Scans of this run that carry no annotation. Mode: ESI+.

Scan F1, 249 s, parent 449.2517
81.0704   38;
83.0505   29;
89.0611   90;
93.0707   41;
95.0506   30;
95.0859   49;
97.0662   38;
97.1026   30;
99.0444   75;
99.0819   29;
105.0714   38;
107.0872   41;
109.0663   34;
109.1015   44;
111.0806   41;
119.0871   35;
123.0441   32;
123.0805   56;
125.0964   100;
133.0862   57;
133.1029   30;
135.0822   33;
137.0596   49;
137.0980   32;
149.0984   37;
153.0915   37;
165.0904   43;
189.1146   53;
191.1051   42;
193.1206   68;
227.1277   89;
245.1421   56;
249.1512   36;
351.2207   36;
415.2331   57;
433.2636   33

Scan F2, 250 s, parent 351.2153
81.0713   5;
83.0505   2;
85.0655   3;
93.0713   5;
95.0505   3;
95.0860   5;
97.0663   3;
99.0445   5;
99.0819   2;
107.0859   7;
109.0650   3;
109.1014   4;
111.0821   4;
119.0856   3;
121.1028   3;
123.0809   6;
125.0978   5;
131.0874   2;
133.1031   3;
135.0820   3;
137.0962   3;
145.1031   3;
147.0827   2;
147.1168   3;
149.0980   3;
151.1139   3;
153.0929   2;
155.1091   2;
159.1189   2;
163.1141   3;
165.1294   2;
167.1069   4;
195.1044   3;
315.2004   2;
333.2120   3;
351.2142   100

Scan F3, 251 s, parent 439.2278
81.0713   63;
83.0861   59;
89.0610   39;
93.0703   73;
95.0505   53;
95.0861   100;
97.0662   38;
97.1026   38;
99.0444   70;
105.0703   51;
107.0860   88;
109.0652   77;
109.1015   53;
111.0810   60;
119.0870   39;
121.1015   54;
123.0806   69;
125.0613   36;
125.0963   73;
127.0769   40;
131.0860   44;
133.1028   38;
135.0820   51;
135.1169   47;
143.0873   34;
145.1012   53;
149.0961   84;
151.1118   44;
153.0931   41;
163.1118   70;
167.1090   36;
209.1188   34;
211.0971   35;
213.1153   51;
227.1274   91;
251.1301   37

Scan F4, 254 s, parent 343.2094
95.0859   5;
226.2164   100;
240.2320   68;
241.2352   14;
343.2089   44

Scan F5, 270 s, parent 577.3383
79.0558   12;
80.0551   14;
81.0714   17;
83.0508   13;
83.0870   17;
87.0456   15;
89.0613   60;
93.0716   11;
95.0872   20;
97.1028   27;
99.0457   16;
101.0614   12;
102.0694   11;
107.0873   23;
109.0652   12;
109.1029   14;
111.0823   12;
123.0823   25;
125.0981   47;
133.0879   43;
135.0825   11;
153.0934   12;
175.0991   18;
177.1126   15;
189.1151   37;
193.1240   11;
213.1160   13;
227.1317   83;
245.1427   19;
363.2143   23;
373.1931   15;
397.2219   21;
415.2411   19;
437.2537   12;
463.2678   17;
577.3339   100

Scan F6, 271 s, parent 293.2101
79.0548   29;
81.0704   68;
83.0861   29;
93.0704   67;
95.0496   41;
95.0860   100;
99.0445   39;
99.0809   45;
105.0701   33;
107.0858   88;
109.0652   28;
109.1015   57;
119.0871   41;
121.1013   89;
123.0805   71;
125.0977   45;
131.0871   27;
133.1013   53;
135.0821   34;
135.1168   55;
137.0961   46;
145.1031   36;
147.1168   40;
149.0960   49;
149.1344   34;
151.1116   50;
159.1190   36;
161.1324   33;
163.1116   37;
163.1477   28;
167.1065   27;
177.1638   77;
211.0752   40;
275.2051   77;
277.1841   33;
277.2205   49

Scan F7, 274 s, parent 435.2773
81.0705   6;
83.0501   3;
85.0654   5;
89.0605   5;
93.0702   5;
95.0500   3;
95.0860   6;
97.0654   4;
97.1022   3;
99.0444   5;
99.0813   3;
105.0708   3;
107.0858   7;
109.0656   4;
109.1013   5;
111.0814   4;
119.0858   4;
121.1011   4;
123.0808   6;
125.0605   3;
125.0961   7;
131.0866   3;
133.1023   4;
135.0811   3;
135.1178   3;
137.0970   3;
145.1020   4;
147.1179   4;
149.0957   4;
153.0919   3;
163.1129   4;
165.0919   3;
183.1028   3;
233.1147   4;
417.2642   3;
435.2757   100

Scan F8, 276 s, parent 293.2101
79.0555   28;
81.0712   47;
83.0861   29;
91.0556   23;
93.0703   41;
95.0496   43;
95.0859   46;
97.1016   21;
99.0808   20;
105.0702   34;
107.0495   37;
107.0858   62;
109.0651   20;
109.1015   41;
111.0808   18;
119.0856   39;
121.1028   34;
123.0806   27;
123.1170   19;
125.0962   43;
131.0857   22;
133.1012   43;
135.0824   18;
135.1170   21;
137.0962   30;
145.1013   18;
147.1168   32;
149.0960   63;
151.1118   51;
159.1189   20;
163.1118   29;
195.1013   32;
275.2002   100;
276.2033   32;
277.1844   27;
277.2206   30

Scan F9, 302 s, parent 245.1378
79.0547   7;
81.0704   11;
83.0861   21;
93.0703   9;
95.0869   6;
97.1016   79;
98.1049   6;
107.0859   26;
109.1013   6;
121.1026   4;
123.0443   5;
124.0871   32;
125.0962   100;
126.1011   11;
133.1029   5;
135.0804   10;
143.1086   7;
153.0909   9;
171.1014   18;
189.1120   86;
190.1153   12;
227.1311   13;
229.1957   4

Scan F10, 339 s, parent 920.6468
87.0445   5;
89.0602   25;
133.0859   15;
177.1120   4;
269.2471   100;
270.2504   19

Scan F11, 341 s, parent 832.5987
89.0602   23;
133.0859   14;
269.2471   100;
270.2505   20

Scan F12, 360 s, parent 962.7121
87.0445   5;
89.0602   24;
115.1119   12;
117.0912   8;
133.0859   15;
173.1535   18;
177.1120   4;
311.2940   100;
312.2973   23

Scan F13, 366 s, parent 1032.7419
89.0602   10;
133.0861   5;
171.1379   100;
172.1413   10;
255.2317   96;
256.2350   16

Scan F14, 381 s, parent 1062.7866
85.1025   4;
89.0602   13;
117.0927   4;
133.0860   4;
171.1378   100;
172.1412   13;
199.1721   4;
255.2313   5;
283.2628   19;
284.2663   11

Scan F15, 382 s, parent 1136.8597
99.0808   4;
101.0964   11;
115.0756   6;
115.1120   62;
116.1153   5;
117.0912   44;
173.1535   100;
174.1570   10;
175.1327   7;
231.1951   11;
233.1740   4;
447.3463   7

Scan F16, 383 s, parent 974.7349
85.1017   5;
89.0602   13;
133.0859   5;
171.1379   100;
172.1412   10

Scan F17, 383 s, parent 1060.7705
89.0602   6;
171.1378   100;
172.1413   9;
199.1690   5;
255.2314   5;
283.2628   90;
284.2663   15

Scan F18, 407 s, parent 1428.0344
89.0607   5;
151.0564   4;
172.8284   4;
179.9466   4;
198.7754   4;
283.2648   11;
284.2713   16;
348.6996   4;
383.1070   4;
1428.0327   100

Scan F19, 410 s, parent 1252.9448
99.0819   7;
101.0965   14;
115.0755   9;
115.1120   63;
117.0912   42;
173.1535   100;
174.1570   9;
175.1353   7;
231.1952   11;
233.1769   5;
447.3467   10

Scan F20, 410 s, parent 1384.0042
129.0890   2;
218.9860   2;
283.2658   11;
284.2688   10;
338.1354   2;
456.7078   2;
522.9668   2;
654.0118   2;
714.6230   3;
940.9402   2;
1310.3186   3;
1384.0034   100

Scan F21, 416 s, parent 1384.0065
81.0843   2;
91.9229   3;
197.7937   2;
288.2209   2;
350.4344   2;
633.6100   3;
734.8496   2;
990.6673   3;
1157.4672   3;
1384.0049   100

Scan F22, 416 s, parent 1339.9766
168.0651   1;
277.7379   1;
331.7870   1;
357.2456   1;
392.8339   1;
474.5025   1;
841.1100   2;
1339.9783   100

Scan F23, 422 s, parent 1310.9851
97.1024   6;
99.0816   4;
101.0976   14;
115.0758   10;
115.1120   67;
117.0912   45;
159.1399   5;
173.1535   100;
174.1570   8;
175.1351   9;
231.1989   9;
447.3471   7

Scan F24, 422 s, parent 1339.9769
255.2322   1;
264.2228   1;
283.2644   2;
284.2685   2;
285.2708   1;
511.1586   1;
897.0151   1;
1034.5791   1;
1339.9767   100

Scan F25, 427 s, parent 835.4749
80.0553   1;
81.0710   1;
83.0866   1;
85.1026   4;
87.0445   8;
89.0611   16;
97.0660   1;
97.1026   2;
99.0819   2;
108.0868   1;
115.0756   5;
117.0926   13;
133.0859   9;
157.1245   2;
171.1397   1;
175.1355   6;
177.1148   2;
233.1784   3;
269.2473   21;
283.2662   1;
297.2814   1;
311.2940   15;
447.3510   1;
715.5338   12;
716.5387   6;
835.4807   100

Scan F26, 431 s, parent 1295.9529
89.0605   1;
91.0892   1;
117.0925   1;
171.1377   12;
172.1411   2;
203.8573   1;
283.2639   3;
284.2682   2;
358.7592   1;
366.8055   1;
551.9673   1;
877.8127   1;
901.7193   1;
1295.9503   100

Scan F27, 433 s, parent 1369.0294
97.1025   6;
101.0977   11;
115.0756   10;
115.1119   61;
117.0912   52;
159.1400   6;
173.1534   100;
174.1597   7;
175.1328   10;
231.1986   8;
447.3482   9

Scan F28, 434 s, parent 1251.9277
89.0608   2;
103.9462   1;
105.8959   1;
117.0920   1;
157.1282   1;
160.8880   1;
171.1378   16;
283.2665   2;
284.2709   2;
476.5696   1;
1124.3171   1;
1251.9231   100

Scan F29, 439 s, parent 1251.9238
133.8438   1;
178.8810   1;
283.2635   1;
284.2670   1;
285.2711   1;
457.4480   1;
462.8537   1;
770.2756   1;
995.6852   1;
1092.2998   1;
1251.9248   100

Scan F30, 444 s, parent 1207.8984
283.2674   4;
284.2673   2;
451.1004   1;
781.9128   1;
873.0349   1;
1172.7856   1;
1207.8987   100

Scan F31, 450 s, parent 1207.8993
85.0811   1;
89.0608   1;
124.8330   1;
134.0745   1;
251.0608   1;
255.2337   1;
283.2675   3;
284.2688   1;
285.2726   1;
424.9330   1;
541.9012   1;
611.6670   1;
951.6771   1;
1207.8983   100

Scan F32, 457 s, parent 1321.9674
106.0646   4;
268.3296   4;
353.1144   4;
829.7016   4;
837.5168   4;
843.9525   4;
937.3873   4;
1321.9696   100

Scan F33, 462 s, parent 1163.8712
283.2646   1;
687.7924   1;
775.9464   1;
907.6391   1;
1163.8716   100

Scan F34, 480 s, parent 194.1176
83.9314   4;
89.0613   11;
90.9493   4;
102.9499   3;
103.9577   3;
107.0507   3;
109.9604   14;
111.9701   4;
113.9655   66;
118.9449   3;
119.9513   4;
125.9661   6;
126.9723   5;
131.9532   7;
131.9762   37;
133.0879   3;
135.0460   49;
136.0494   6;
141.9725   5;
142.9803   5;
144.9846   4;
149.9637   13;
153.9506   3;
167.9746   6;
170.9756   9;
171.9613   3;
172.9801   11;
188.9278   6;
194.1208   100

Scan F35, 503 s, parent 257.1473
140.0682   100;
197.8929   5;
215.9034   4;
217.9619   4;
234.9554   14;
253.8843   9

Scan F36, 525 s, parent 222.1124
77.9496   4;
89.0609   5;
91.0554   17;
93.0713   20;
95.0872   5;
101.0325   4;
102.9498   5;
113.9639   49;
119.0493   35;
121.0661   11;
123.0817   4;
131.9753   8;
135.0454   8;
137.9650   8;
141.9603   29;
149.0246   8;
153.9605   7;
155.9748   93;
156.9828   34;
159.9467   6;
159.9690   44;
163.0411   24;
163.0772   6;
165.0565   28;
174.9944   11;
177.9561   68;
178.1250   38;
182.9633   6;
198.0200   5;
199.9999   10;
200.0195   32;
200.9723   100;
222.1159   80

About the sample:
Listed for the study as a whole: Homo sapiens, environmental samples
MS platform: Orbitrap (Q-Exactive)
Preparation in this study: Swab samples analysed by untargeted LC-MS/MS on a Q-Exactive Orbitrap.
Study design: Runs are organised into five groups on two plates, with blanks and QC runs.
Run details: material: swab
